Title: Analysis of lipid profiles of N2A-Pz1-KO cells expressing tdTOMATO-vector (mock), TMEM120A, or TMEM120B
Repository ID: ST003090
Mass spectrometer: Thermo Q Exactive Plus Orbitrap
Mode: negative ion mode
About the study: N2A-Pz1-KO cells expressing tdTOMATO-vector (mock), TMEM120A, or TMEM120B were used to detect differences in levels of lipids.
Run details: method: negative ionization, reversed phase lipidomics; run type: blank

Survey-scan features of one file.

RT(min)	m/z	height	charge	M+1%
19.45	389.270	2.1e4	-	-
19.45	432.050	2.0e4	-	-
19.45	328.979	2.0e4	-	-
19.46	569.016	3.3e4	-	-
19.46	285.083	1.8e4	-	-
19.47	341.270	2.2e4	-	-
19.47	368.006	2.2e4	-	-
19.47	775.615	1.9e4	-	-
19.47	411.348	1.7e4	-	-
19.48	243.197	1.9e4	-	-
19.48	373.991	1.8e4	-	-
19.48	412.343	1.8e4	-	-
19.48	416.022	2.5e4	-	-
19.48	400.255	2.4e4	-	-
19.48	260.999	2.4e4	-	-
19.48	299.149	2.2e4	-	-
19.48	259.119	2.2e4	-	-
19.48	317.867	1.8e4	-	-
19.49	466.847	1.9e4	-	-
19.49	464.015	1.9e4	-	-
19.50	239.129	5.7e4	-	-
19.50	469.203	1.9e4	-	-
19.50	457.988	1.9e4	-	-
19.50	343.176	1.8e4	-	-
19.50	227.129	1.8e4	-	-
19.51	344.127	2.4e4	-	-
19.51	201.077	2.2e4	-	-
19.51	432.990	1.8e4	-	-
19.51	264.160	1.7e4	-	-
19.52	343.998	2.5e4	-	-
19.52	235.979	2.2e4	-	-
19.52	233.043	2.1e4	-	-
19.53	350.010	2.5e4	-	-
19.53	422.937	2.0e4	-	-
19.54	243.124	2.4e4	-	-
19.54	298.247	1.8e4	-	-
19.54	407.007	2.2e4	-	-
19.54	314.060	2.1e4	-	-
19.54	239.090	2.0e4	-	-
19.54	788.977	2.0e4	-	-
19.55	498.970	2.8e4	-	-
19.55	491.070	2.5e4	-	-
19.56	464.979	3.0e4	-	-
19.56	289.013	2.3e4	-	-
19.56	369.301	2.1e4	-	-
19.56	257.176	1.9e4	-	-
19.57	421.203	7.6e4	1	26
19.57	239.096	5.5e4	-	-
19.57	213.113	2.3e4	-	-
19.57	453.019	1.9e4	-	-
19.58	457.988	1.9e4	-	-
19.59	239.129	5.6e4	-	-
19.59	433.045	1.9e4	-	-
19.59	342.128	1.9e4	-	-
19.60	426.889	1.9e4	-	-
19.60	733.952	1.8e4	-	-
19.60	239.095	5.0e4	-	-
19.60	487.927	2.0e4	-	-
19.60	273.134	1.8e4	-	-
19.60	212.947	1.8e4	-	-
19.61	239.129	6.3e4	-	-
19.61	370.033	2.1e4	-	-
19.62	253.144	2.2e4	-	-
19.62	425.276	2.0e4	-	-
19.62	213.015	1.8e4	-	-
19.63	429.877	2.0e4	-	-
19.63	285.950	1.9e4	-	-
19.63	279.127	1.7e4	-	-
19.65	239.096	5.9e4	-	-
19.65	652.950	3.0e4	-	-
19.65	258.901	2.6e4	-	-
19.65	254.221	2.2e4	-	-
19.65	633.035	2.1e4	-	-
19.65	344.127	1.9e4	-	-
19.65	235.979	1.8e4	-	-
19.65	627.948	1.7e4	-	-
19.67	475.030	2.4e4	-	-
19.67	286.202	2.3e4	-	-
19.67	270.215	1.9e4	-	-
19.68	481.254	7.4e4	-	-
19.68	591.978	2.5e4	-	-
19.68	319.864	2.3e4	-	-
19.68	322.839	2.1e4	-	-
19.68	227.129	2.0e4	-	-
19.68	484.953	2.0e4	-	-
19.68	265.039	2.0e4	-	-
19.69	239.129	6.0e4	-	-
19.69	344.991	5.8e4	-	-
19.69	253.145	2.8e4	-	-
19.69	316.059	2.5e4	-	-
19.69	373.275	2.5e4	-	-
19.69	313.191	2.3e4	-	-
19.69	243.036	1.9e4	-	-
19.70	596.035	3.3e4	-	-
19.70	304.971	1.9e4	-	-
19.70	257.004	1.9e4	-	-
19.70	387.004	1.7e4	-	-
19.71	432.990	1.7e4	-	-
19.72	315.229	3.2e4	-	-
19.72	285.083	2.2e4	-	-
19.72	341.129	2.0e4	-	-
19.72	498.170	2.0e4	-	-
19.72	510.289	1.9e4	-	-
19.72	399.870	1.8e4	-	-
19.72	504.216	1.7e4	-	-
19.73	426.889	2.3e4	-	-
19.73	213.077	2.2e4	-	-
19.73	347.861	2.1e4	-	-
19.73	403.000	2.0e4	-	-
19.73	489.872	1.8e4	-	-
19.73	273.134	1.7e4	-	-
19.73	625.918	1.9e4	-	-
19.73	466.847	1.7e4	-	-
19.74	418.325	2.5e4	-	-
19.74	266.026	1.9e4	-	-
19.75	239.129	6.2e4	-	-
19.75	263.950	2.0e4	-	-
19.75	212.947	1.9e4	-	-
19.75	432.050	1.8e4	-	-
19.75	708.896	1.8e4	-	-
19.77	209.079	1.8e4	-	-
19.77	430.969	1.7e4	-	-
19.78	517.029	2.4e4	-	-
19.78	320.902	2.3e4	-	-
19.78	389.270	2.0e4	-	-
19.78	671.006	1.9e4	-	-
19.78	257.103	1.8e4	-	-
19.78	322.839	1.8e4	-	-
19.78	405.924	1.7e4	-	-
19.79	289.013	2.4e4	-	-
19.79	269.088	2.4e4	-	-
19.79	259.909	2.2e4	-	-
19.79	317.867	2.2e4	-	-
19.80	213.113	2.0e4	-	-
19.80	432.990	1.9e4	-	-
19.80	482.258	1.9e4	-	-
19.80	343.997	1.9e4	-	-
19.80	210.038	1.8e4	-	-
19.80	425.363	2.4e4	-	-
19.80	430.946	2.2e4	-	-
19.81	239.096	5.0e4	-	-
19.81	469.203	2.5e4	-	-
19.81	422.206	1.8e4	-	-
19.81	342.128	1.7e4	-	-
19.82	373.991	2.0e4	-	-
19.82	470.218	1.7e4	-	-
19.85	511.972	2.6e4	-	-
19.85	541.338	2.0e4	-	-
19.85	407.007	1.8e4	-	-
19.85	529.259	1.8e4	-	-
19.86	536.993	2.9e4	-	-
19.86	595.542	2.8e4	-	-
19.86	239.202	2.6e4	-	-
19.86	370.033	2.3e4	-	-
19.86	788.977	1.7e4	-	-
19.86	489.010	2.1e4	-	-
19.86	213.015	2.1e4	-	-
19.86	266.026	1.7e4	-	-
19.87	544.966	3.2e4	-	-
19.87	473.282	2.5e4	-	-
19.87	493.866	2.4e4	-	-
19.87	633.035	2.4e4	-	-
19.87	267.160	2.2e4	-	-
19.87	503.206	2.1e4	-	-
19.87	344.127	1.9e4	-	-
19.87	363.985	1.8e4	-	-
19.88	286.202	2.4e4	-	-
19.88	343.176	1.8e4	-	-
19.88	283.228	1.7e4	-	-
19.89	229.181	2.0e4	-	-
19.89	371.905	1.9e4	-	-
19.89	233.043	1.9e4	-	-
19.90	253.144	2.1e4	-	-
19.90	261.134	1.7e4	-	-
19.91	433.254	2.2e4	-	-
19.91	623.573	2.1e4	-	-
19.92	487.013	4.8e4	-	-
19.92	340.210	3.4e4	-	-
19.92	256.934	3.0e4	-	-
19.92	243.036	1.9e4	-	-
19.92	257.004	1.8e4	-	-
19.93	293.028	2.5e4	-	-
19.93	313.078	2.2e4	-	-
19.93	510.289	2.1e4	-	-
19.94	248.080	2.2e4	-	-
19.94	227.093	2.0e4	-	-
19.94	387.004	1.9e4	-	-
19.94	321.924	1.9e4	-	-
19.94	431.874	1.8e4	-	-
19.94	314.060	1.7e4	-	-
19.95	450.934	2.9e4	-	-
19.95	265.039	2.0e4	-	-
19.96	343.997	2.1e4	-	-
19.96	243.196	2.0e4	-	-
19.96	651.019	2.0e4	-	-
19.97	201.077	2.4e4	-	-
19.97	368.006	2.0e4	-	-
19.97	405.924	1.7e4	-	-
19.98	264.160	1.9e4	-	-
19.99	397.158	2.2e4	-	-
